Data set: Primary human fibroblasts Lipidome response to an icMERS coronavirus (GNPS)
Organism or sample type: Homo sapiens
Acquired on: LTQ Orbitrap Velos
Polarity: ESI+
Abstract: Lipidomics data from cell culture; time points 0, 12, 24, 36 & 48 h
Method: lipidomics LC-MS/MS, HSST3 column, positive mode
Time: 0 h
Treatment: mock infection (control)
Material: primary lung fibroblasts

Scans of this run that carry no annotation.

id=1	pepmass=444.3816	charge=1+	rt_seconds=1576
318.3458  158
324.3795  194
325.3888  325
332.3246  79
345.3794  120
359.3169  176
360.2630  92
370.3319  84
384.3497  160
385.3386  124
386.3991  130
388.3852  196
399.3997  206
401.2349  88
409.4637  169
412.2169  83
426.4350  999
427.3394  970

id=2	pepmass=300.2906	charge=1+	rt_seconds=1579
72.0878  47
114.0633  26
140.0682  24
142.1434  50
149.1443  22
169.0518  20
198.2111  87
244.2372  21
247.2894  25
252.3181  22
254.2512  53
282.3376  999
283.0998  108

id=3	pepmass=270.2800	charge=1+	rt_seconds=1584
210.2488  35
214.1007  22
228.1939  999
252.1668  105
253.2008  32

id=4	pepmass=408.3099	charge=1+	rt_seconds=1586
220.1908  178
221.1371  838
222.1510  216
248.2392  71
249.1910  320
250.1989  999
266.1850  624
267.1201  42
278.2446  39
294.2657  47
334.3474  75
362.3018  671
363.2964  75
372.3382  44
389.4177  112
390.3850  328
391.2849  139
406.3493  337

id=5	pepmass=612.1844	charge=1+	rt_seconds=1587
149.0449  630
167.0551  220
221.0842  519
223.0808  214
239.0948  307
281.0512  199
283.0485  173
285.0096  875
286.0102  334
287.0067  659
299.0616  404
300.0624  158
301.0590  364
355.0699  594
356.0704  358
357.0675  999
402.9832  270
420.9935  212

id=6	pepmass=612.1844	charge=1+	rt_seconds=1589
221.0695  34
223.0732  25
267.0561  26
281.1081  38
282.0725  20
283.0422  34
355.1116  547
356.1236  383
357.0929  999
357.9197  35
372.0936  30
373.1583  83
392.3377  20
579.2326  123
593.5985  43
594.6150  98
595.3989  116

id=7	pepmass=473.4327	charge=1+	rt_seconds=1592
244.1926  123
341.2708  125
347.3117  160
353.3156  107
356.4384  112
385.3105  144
388.2228  85
389.2452  141
399.3672  157
413.2260  225
414.2636  143
415.4337  202
417.2887  869
428.4388  138
441.3499  86
455.4402  999
456.3998  730
458.3404  148

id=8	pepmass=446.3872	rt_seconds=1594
244.1241  38
297.3728  28
345.2815  33
346.3361  141
355.2300  37
361.1870  32
369.2550  40
387.2913  32
388.3335  33
390.3015  49
401.4547  45
411.2094  95
416.3604  40
418.5061  33
428.4847  347
429.3326  411
430.1434  999
431.1542  58

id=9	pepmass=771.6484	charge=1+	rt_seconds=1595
585.7583  302
623.6202  261
630.8036  382
636.1887  416
645.2789  255
673.6487  309
686.2288  480
687.4398  352
711.5867  252
712.5170  296
713.3672  342
718.6665  411
727.6978  265
735.7095  330
736.6514  252
753.6448  999
754.5369  889
756.5651  294

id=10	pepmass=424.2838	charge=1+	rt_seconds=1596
222.1370  30
236.2024  26
237.1904  999
265.2242  123
266.1956  320
282.2391  133
310.2076  54
364.3832  25
378.3351  112
406.4336  365
407.4492  101
422.3542  236

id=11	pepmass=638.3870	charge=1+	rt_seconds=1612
526.4030  34
578.4727  33
580.5791  78
581.3883  99
582.3329  999
583.1754  33
620.5146  69

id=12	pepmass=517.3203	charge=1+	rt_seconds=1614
311.2423  72
356.4192  64
377.2141  383
385.2262  88
391.2692  332
432.2221  68
439.2866  69
441.3077  124
443.3596  138
457.3769  237
459.4273  229
471.4544  98
473.4086  81
481.5058  149
482.4664  68
485.5052  63
499.3535  999
500.3815  269

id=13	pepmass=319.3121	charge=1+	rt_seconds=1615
135.0651  97
151.0963  128
161.1612  65
165.1335  60
175.1856  61
179.1772  89
189.2079  91
191.2367  54
193.1505  110
205.1669  56
207.1506  51
231.2305  70
235.2776  68
245.3105  101
249.3031  102
261.2735  74
301.2729  999
302.2073  101

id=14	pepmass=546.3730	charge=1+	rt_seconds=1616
104.1073  430
106.8961  67
115.9539  61
120.9813  56
121.0649  107
123.0799  64
133.0860  303
134.9888  66
146.9827  78
165.0900  108
177.1117  116
210.1854  174
291.2310  235
307.8470  58
340.3823  62
403.2053  85
487.2803  999
529.3760  65

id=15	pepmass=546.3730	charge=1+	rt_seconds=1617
251.2978  32
269.2916  29
375.2605  23
459.3465  138
461.3629  46
470.5212  26
486.5025  62
487.4220  93
488.4926  40
500.3317  25
501.5082  33
511.5907  61
514.4389  28
518.7186  24
527.5789  95
528.4969  301
529.4124  999
538.0024  66

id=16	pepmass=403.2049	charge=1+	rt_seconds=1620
291.0993  33
329.1742  97
347.1825  999
348.1077  46
385.3524  120

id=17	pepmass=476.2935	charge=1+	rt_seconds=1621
195.1425  60
385.3468  43
420.2843  27
431.3656  22
440.3872  34
441.3088  372
458.5374  121
459.3939  999

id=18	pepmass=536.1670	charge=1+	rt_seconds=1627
149.0450  476
167.0556  145
221.0844  97
223.0636  100
225.0432  31
239.0949  66
281.0514  569
299.0620  999
326.9655  42
341.0181  77
344.9767  204
355.0705  22
359.0290  154
415.0369  432
503.1081  29

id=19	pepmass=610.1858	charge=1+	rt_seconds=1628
149.0450  158
167.0556  50
221.0844  250
225.0426  24
239.0950  159
266.9992  26
281.0514  120
285.0099  279
299.0620  211
344.9769  49
355.0703  999
400.9853  98
415.0367  104
418.9955  75
489.0555  21

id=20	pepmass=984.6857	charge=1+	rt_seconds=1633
199.1518  243
227.1431  999
228.1233  32
255.2273  103
331.2915  47
337.3749  36
459.3425  42
487.3136  69
834.5095  30
856.9596  39
899.8727  30
911.8036  53
924.7114  39
949.7367  41
966.7350  91
967.8176  341
968.7657  85
984.6760  68

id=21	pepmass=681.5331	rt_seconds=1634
97.1014  41
102.0678  58
117.0911  130
124.0807  78
131.0701  38
133.0860  924
146.0939  54
155.0998  67
175.0962  42
177.1122  382
184.0737  178
185.0774  47
199.1247  38
221.1379  92
376.2574  49
510.3696  264
594.4260  999
681.5355  141

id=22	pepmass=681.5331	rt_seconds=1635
221.1584  24
229.8081  30
251.8201  26
334.0005  35
341.3438  48
385.3619  46
547.1231  199
594.5430  999
595.5714  27
607.4438  31
619.8475  28
621.6487  29
629.0999  32
649.6359  27
651.7539  24
663.4949  129
664.5225  90
673.2084  905

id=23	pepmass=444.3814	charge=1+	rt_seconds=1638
311.2173  116
318.2108  190
325.3842  79
339.3721  72
340.9596  67
359.2278  97
381.2582  72
384.2487  148
385.2345  90
386.3785  155
387.2967  85
388.3177  160
409.3916  140
426.3012  613
427.3622  999
429.1679  264
435.8125  492
436.4555  79

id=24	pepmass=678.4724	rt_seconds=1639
184.0051  999
227.1590  337
228.2385  52
309.2454  38
491.5276  34
529.4226  28
549.2017  32
606.9517  32
616.7037  31
618.5612  56
619.5476  45
620.6109  58
643.6761  39
649.3050  50
660.6005  201
661.5491  843
662.8137  35
670.1099  561

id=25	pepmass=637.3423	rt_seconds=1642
353.2061  58
393.1312  31
525.3193  57
577.5842  21
581.3515  999
619.5870  44
629.0076  26

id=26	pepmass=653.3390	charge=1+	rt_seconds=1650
171.1380  161
172.1414  32
199.1693  23
227.2006  144
228.2039  41
255.0775  9
281.1304  6
309.2784  11
311.1400  8
337.1928  8
353.1904  6
367.2038  26
385.2136  8
447.1701  18
510.3687  11
594.4285  11
597.2744  101
653.3370  999

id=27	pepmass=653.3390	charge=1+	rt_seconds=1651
171.0961  222
172.1871  40
199.2015  52
227.1880  477
228.2015  107
255.0904  39
385.4066  43
391.2877  39
447.3198  62
581.9782  114
593.3345  42
594.5013  322
595.5121  304
597.3629  999
598.4467  65
621.4255  86
635.5244  159
636.6903  133

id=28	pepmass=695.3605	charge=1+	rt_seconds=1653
393.3175  89
425.2493  133
449.3012  108
489.2608  92
563.5493  108
571.6826  134
580.6727  109
593.5735  117
594.5278  999
597.5818  221
607.2276  120
619.5743  137
635.3614  365
637.4606  475
662.1050  103
663.5677  151
677.4086  941
683.1366  110

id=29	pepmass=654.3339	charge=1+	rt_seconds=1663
101.0591  51
171.1384  76
172.1408  48
227.2011  92
228.2024  59
255.2315  46
261.8492  40
312.2955  52
369.1854  58
427.2833  41
500.8040  44
524.5330  41
543.1899  137
599.2451  109
614.4307  43
637.0911  44
638.3091  999
651.7161  46

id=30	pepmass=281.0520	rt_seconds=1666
97.0988  54
123.0805  89
124.9938  50
137.1490  57
169.0175  63
197.1976  63
206.0606  88
207.0853  164
221.1821  102
223.1426  68
225.2195  78
235.1735  135
239.1624  96
245.0626  159
253.2454  72
262.2341  63
263.2166  999
264.2599  66

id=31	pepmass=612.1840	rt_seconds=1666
149.0450  324
167.0557  127
221.0844  356
223.0808  153
239.0951  238
241.0915  109
281.0514  141
285.0100  410
286.0104  168
287.0073  312
299.0621  250
301.0593  213
355.0705  595
356.0711  401
357.0681  999
402.9838  204
417.0351  108
420.9941  126

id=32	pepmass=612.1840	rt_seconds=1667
221.1054  46
281.1100  21
283.2006  39
355.0846  482
356.0956  321
357.0827  839
357.8996  23
371.1319  74
372.3230  22
373.1135  39
552.5112  32
579.0920  101
593.5026  36
594.6639  132
595.5272  999

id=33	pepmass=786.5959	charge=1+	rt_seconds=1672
133.0861  101
177.1122  22
184.0734  322
311.2949  999

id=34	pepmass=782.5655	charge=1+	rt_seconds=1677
184.0545  22
311.2722  181
599.5820  24
723.7245  158
764.6348  71
765.6183  999

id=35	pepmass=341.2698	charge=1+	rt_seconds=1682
116.9958  218
209.1267  40
215.1551  38
229.1013  462
253.2574  64
267.3297  273
279.2206  32
281.2516  999
282.3499  37
283.2600  32
295.3336  35
296.3638  182
299.1947  920
305.2254  80
309.3447  32
313.3353  36
323.2740  525
324.3306  75

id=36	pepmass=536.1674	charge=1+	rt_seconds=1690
149.0450  492
167.0556  156
221.0844  102
223.0635  100
225.0431  34
239.0949  69
281.0515  558
299.0621  999
326.9655  46
341.0179  83
344.9767  195
355.0700  22
359.0290  156
415.0369  443
503.1085  25

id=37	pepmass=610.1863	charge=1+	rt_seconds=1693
149.0450  445
167.0556  134
221.0844  507
225.0432  77
239.0950  320
266.9992  111
268.9785  40
281.0514  277
285.0099  946
299.0620  488
326.9662  28
339.0389  34
344.9765  155
355.0702  999
359.0290  34
400.9851  245
415.0374  83
418.9957  161

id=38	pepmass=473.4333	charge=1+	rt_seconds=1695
174.1457  82
225.2379  90
255.2578  111
388.2781  111
399.3497  91
413.4225  142
415.4110  165
417.3123  571
427.3880  88
429.4393  113
431.3841  69
437.3812  112
438.4591  111
441.3913  76
455.3929  925
456.4214  399
458.3321  154
473.4375  999

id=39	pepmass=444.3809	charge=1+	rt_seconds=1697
223.1404  246
224.0753  465
225.1827  128
239.2308  169
257.2950  303
267.1789  141
286.3220  183
299.3038  133
311.3484  999
325.3064  138
359.1549  159
363.3537  189
384.2655  225
386.6501  201
388.2576  694
400.3058  178
426.5038  952
427.3804  576

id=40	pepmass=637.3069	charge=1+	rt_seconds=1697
581.3268  999
582.2913  23

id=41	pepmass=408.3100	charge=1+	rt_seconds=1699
123.1476  71
220.1362  195
221.1337  550
222.1068  167
249.1690  231
250.1599  499
266.2734  411
294.2585  148
295.2434  76
334.2845  96
348.3388  77
362.4161  436
372.2378  138
373.3746  70
380.3340  64
389.3841  175
390.3823  999
391.3480  269

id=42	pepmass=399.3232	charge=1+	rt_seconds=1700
129.0441  91
199.1382  143
255.1878  651
256.0833  39
267.1841  62
269.1959  59
273.3073  253
297.2540  42
299.2097  999
311.1831  70
325.3281  42
339.3131  90
341.2515  52
343.2617  141
371.4150  40
380.4560  40
381.3698  351
382.3364  251

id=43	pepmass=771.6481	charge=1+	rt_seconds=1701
526.3871  190
569.3838  162
659.4728  195
670.4331  167
673.4366  183
686.7567  175
695.4387  159
697.3655  251
699.6726  157
709.7699  162
711.4465  238
713.6437  305
727.4850  391
737.5529  276
739.7803  386
742.8737  180
753.5995  999
754.5580  709

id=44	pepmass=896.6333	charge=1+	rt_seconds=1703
199.0828  660
208.1022  31
227.1589  999
243.2386  21
255.1670  57
331.2651  41
441.3538  23
459.4915  27
487.4361  34
503.4209  21
531.4091  39
689.7565  26
711.6458  22
809.6558  78
852.7548  22
879.4659  489
880.5326  30

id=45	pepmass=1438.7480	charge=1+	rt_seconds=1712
569.8664  30
570.4736  31
609.4294  80
611.4917  29
741.8396  37
853.5396  38
854.6113  49
894.6835  74
1127.6302  24
1137.9323  64
1138.7274  195
1177.8304  52
1178.7681  136
1309.9631  25
1310.9446  68
1341.7205  29
1422.9360  999
1423.6425  30

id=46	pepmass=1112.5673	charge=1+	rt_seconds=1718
309.3418  999
331.2362  198
397.3746  262
458.4607  186
525.4636  207
573.4838  216
596.3748  203
625.3708  243
848.7610  265
938.4611  177
996.2306  190
1010.8646  214
1028.5847  211
1048.9375  437
1049.9507  162
1063.8798  381
1094.7277  395
1096.1200  387

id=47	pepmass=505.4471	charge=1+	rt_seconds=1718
108.0445  43
127.0727  74
138.1279  29
140.1070  182
209.1508  24
239.1979  171
266.1727  42
281.1959  999
321.2759  29
351.3233  383
377.3385  21
393.3213  783
433.4007  73
434.3604  28
490.4221  34
505.4465  998

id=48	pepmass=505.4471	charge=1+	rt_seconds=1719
239.2692  23
281.2381  267
351.4116  49
393.3906  999
487.4697  88
488.4316  80
490.4907  25

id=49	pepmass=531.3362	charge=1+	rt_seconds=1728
109.1011  25
113.0960  24
191.1426  24
239.1262  23
264.9142  84
309.1617  193
377.3027  70
399.1990  25
401.1833  53
419.1987  68
441.2559  99
443.2429  64
446.3612  127
451.1285  29
475.2610  999

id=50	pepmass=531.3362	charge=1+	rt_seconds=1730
401.2292  43
411.1466  25
418.2703  26
441.3770  42
446.4314  117
457.3495  40
460.0212  32
471.4272  158
473.3232  91
475.2825  999
476.3376  28
485.4883  24
496.3751  28
497.3854  28
499.5466  31
512.8619  50
513.5394  313
514.5584  28

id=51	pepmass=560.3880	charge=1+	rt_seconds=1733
299.2980  80
397.3950  81
428.3891  111
448.5149  153
456.3940  83
471.8490  74
473.4052  185
475.2687  183
499.8693  136
500.4736  199
501.4376  120
502.3550  105
504.5406  110
525.3223  137
541.5668  279
542.6379  899
543.4594  999
551.6642  483

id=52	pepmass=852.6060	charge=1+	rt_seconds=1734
199.1313  638
227.1445  999
228.1011  22
459.4207  81
487.4016  62
503.3430  47
531.4797  22
765.5959  109
834.5997  68
835.6707  402

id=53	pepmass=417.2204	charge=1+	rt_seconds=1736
305.2414  35
319.1263  60
361.1949  999
362.2190  36
363.2041  104
375.2799  72
399.3920  104
400.3986  28

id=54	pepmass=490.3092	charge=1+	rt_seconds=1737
281.2514  56
321.3750  75
371.2607  57
399.3459  56
402.1295  106
405.1913  70
415.3123  55
416.3333  66
431.3871  82
432.5070  93
434.3230  93
454.4068  87
455.2954  213
458.4836  65
471.6591  60
472.4331  999
473.4469  635
481.5488  68

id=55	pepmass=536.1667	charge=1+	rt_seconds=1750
149.0450  481
167.0555  146
221.0842  99
223.0634  94
225.0429  33
239.0948  69
281.0513  554
299.0619  999
326.9658  37
341.0179  67
344.9764  195
359.0288  150
415.0367  436
503.1068  29

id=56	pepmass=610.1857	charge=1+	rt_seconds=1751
149.0450  156
167.0554  46
221.0843  243
225.0429  24
239.0949  160
266.9992  27
281.0513  119
285.0098  290
299.0619  209
306.1814  80
307.1892  92
344.9764  45
355.0701  999
400.9851  102
415.0367  98
418.9957  77
526.3632  85
592.4101  39

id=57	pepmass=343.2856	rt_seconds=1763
101.0618  38
119.0170  190
121.1552  42
183.1814  50
217.2407  38
230.2599  37
231.1909  443
239.1569  31
243.1391  81
247.1552  37
255.2741  72
259.2921  48
273.2770  42
283.2896  69
287.3280  101
299.3181  44
325.3745  999
343.2906  198

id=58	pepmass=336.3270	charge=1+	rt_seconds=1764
97.1324  50
111.0930  63
125.0445  43
152.1918  44
178.1407  62
180.2105  106
192.1300  94
194.2079  82
206.1326  124
208.2204  41
220.1802  72
222.2104  60
234.2199  96
236.2653  50
248.2843  64
318.3187  459
319.2750  115
336.3308  999

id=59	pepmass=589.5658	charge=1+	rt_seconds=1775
306.3235  609
323.3044  131
439.9579  175
457.3424  163
458.4197  195
491.4716  173
501.4133  231
504.3545  108
515.4122  111
529.5777  260
530.6215  151
531.4415  374
553.5986  183
557.6014  128
559.2917  197
571.4594  999
572.4626  420
573.4400  169

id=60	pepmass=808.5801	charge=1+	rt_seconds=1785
111.0444  26
184.0736  185
199.1694  999
227.2009  992

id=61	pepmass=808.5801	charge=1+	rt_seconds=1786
184.0056  39
199.1076  653
227.1701  999
255.2868  23
459.4014  45
487.4587  102
623.6437  38
721.6050  99
723.9215  21
749.6488  106
750.6542  34
773.0038  27
790.6108  112
791.7052  533

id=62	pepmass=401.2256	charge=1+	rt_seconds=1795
257.3073  21
271.2055  25
275.2439  25
300.2630  29
311.3475  156
312.3887  53
341.3988  24
343.3093  30
345.2368  999
346.2000  125
383.3813  193
384.2938  53

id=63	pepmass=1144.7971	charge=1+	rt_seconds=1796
255.3179  109
271.2560  243
315.2617  77
331.2914  65
359.3536  138
387.3531  50
403.3259  69
487.4406  125
513.4061  48
531.3987  60
619.5230  53
707.5413  54
721.6736  58
725.6567  46
901.7629  192
945.4244  46
1127.2002  244
1127.9160  999

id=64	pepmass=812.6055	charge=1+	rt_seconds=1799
110.0213  31
120.9662  158
171.1381  173
184.0736  134
199.1693  974
207.9981  915
227.2007  999
255.2318  176
605.5499  247
627.5331  93

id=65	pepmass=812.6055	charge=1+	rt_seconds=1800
184.0360  44
199.1294  423
207.9832  548
227.1419  788
255.2122  212
331.3504  42
359.2811  37
454.3590  46
605.7114  501
627.6100  999
645.6163  50
714.6460  296
725.6478  616
726.7292  35
753.7030  108
754.6924  67
794.5049  123
795.7279  209

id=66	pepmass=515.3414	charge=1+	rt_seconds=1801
347.1411  41
385.1938  46
403.2036  212
441.2558  321
459.2659  999
497.3173  34

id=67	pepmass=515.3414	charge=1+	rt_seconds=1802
441.3441  204
459.3353  999
460.1861  24
497.4251  105
498.4320  21

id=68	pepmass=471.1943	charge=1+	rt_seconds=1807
212.1013  999
224.1027  296
225.1339  54
233.2071  34
246.2216  28
247.1502  257
248.1040  217
251.2139  88
345.2878  90
366.2307  52
411.2975  62
436.4297  32
452.4954  36
453.4205  352
454.3397  407
455.3391  51
456.2274  487
457.3006  106

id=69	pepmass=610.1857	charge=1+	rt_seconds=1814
149.0450  437
167.0555  152
221.0844  486
225.0428  80
239.0949  336
266.9991  109
268.9786  44
281.0514  264
285.0098  960
299.0620  485
311.2948  160
339.0388  26
344.9766  152
355.0703  999
359.0294  28
400.9852  250
415.0368  90
418.9957  182

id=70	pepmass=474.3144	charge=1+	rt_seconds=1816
325.3191  109
331.0452  21
362.1787  86
417.3102  39
418.2784  999
419.1519  27
456.5551  68
457.3524  712

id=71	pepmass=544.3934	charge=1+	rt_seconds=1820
285.1883  95
327.3978  94
355.3905  153
371.0807  135
383.3963  190
424.3489  99
457.3034  270
469.4478  107
470.3909  92
484.3912  208
486.3236  103
488.3846  214
495.7414  132
509.4898  222
512.4165  88
526.3737  999
527.3990  846
535.2916  90

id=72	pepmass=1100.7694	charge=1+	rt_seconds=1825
227.1374  999
227.9108  31
255.2669  36
271.2533  37
359.2184  131
437.3342  30
487.4052  60
513.4849  58
557.4833  51
575.4321  30
619.3979  60
857.6122  80
901.8170  25
985.2407  23
1015.6459  29
1082.5448  77
1083.8219  535
1100.7780  73

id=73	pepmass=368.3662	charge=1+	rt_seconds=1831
308.3663  48
309.3258  21
312.3253  21
327.2363  29
340.3860  999
341.0576  85
350.3709  269
351.2989  67

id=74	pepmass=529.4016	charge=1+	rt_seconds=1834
369.2877  94
399.4623  80
403.3697  79
453.1516  82
455.3047  91
469.4541  126
470.4620  101
471.3694  161
472.1863  101
473.3224  124
483.3346  78
485.6949  79
487.4486  106
493.4642  149
494.4349  155
511.4349  999
512.3910  339
520.7598  74
